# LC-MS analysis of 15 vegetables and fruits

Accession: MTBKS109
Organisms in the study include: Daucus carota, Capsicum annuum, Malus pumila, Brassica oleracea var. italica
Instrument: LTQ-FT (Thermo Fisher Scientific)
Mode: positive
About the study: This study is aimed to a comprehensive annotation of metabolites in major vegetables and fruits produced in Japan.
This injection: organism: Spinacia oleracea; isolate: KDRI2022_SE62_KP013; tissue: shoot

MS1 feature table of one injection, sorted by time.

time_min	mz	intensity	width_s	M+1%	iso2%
100.47	643.588	4.2e5	22	54	21
100.47	624.201	2.5e5	41	60	42
100.47	653.575	2.5e5	22	52	-
100.47	1250.150	2.0e5	16	92	61
100.47	639.557	2.0e5	19	66	-
100.52	619.435	5.5e5	13	40	-
100.52	618.427	3.6e5	16	-	-
100.52	609.271	2.7e5	16	39	6
101.03	619.434	9.4e5	14	36	8
101.03	618.428	8.2e5	14	-	-
101.03	601.425	2.3e5	14	45	9
101.34	623.289	9.9e5	14	40	9
101.52	618.428	4.3e5	21	63	20
102.41	625.303	1.2e6	14	37	9
102.59	607.255	5.4e6	15	40	10
102.59	1213.508	5.7e5	12	77	34
102.72	601.423	2.7e5	22	31	6
102.75	653.573	2.9e5	93	52	17
103.03	563.266	3.5e5	17	35	7
103.34	617.421	2.9e6	21	42	10
103.34	615.405	4.6e5	56	-	-
103.34	655.377	4.4e5	25	45	17
103.34	616.411	4.3e5	23	-	-
103.34	639.403	2.8e5	25	42	10
103.49	625.267	5.0e5	18	42	-
103.71	609.271	1.3e6	18	38	-
103.71	607.256	3.6e5	22	38	-
104.03	599.410	5.5e6	60	-	-
104.03	600.415	3.8e6	57	50	15
104.03	583.415	1.1e6	40	43	10
104.03	565.405	4.4e5	40	48	10
104.03	435.290	2.3e5	40	31	-
104.23	609.271	2.0e6	15	40	9
104.23	926.586	4.2e5	22	52	18
104.76	864.269	1.3e6	30	83	75
104.76	850.253	9.1e5	30	80	71
104.76	871.182	2.0e5	30	83	81
105.00	591.261	8.0e5	12	-	-
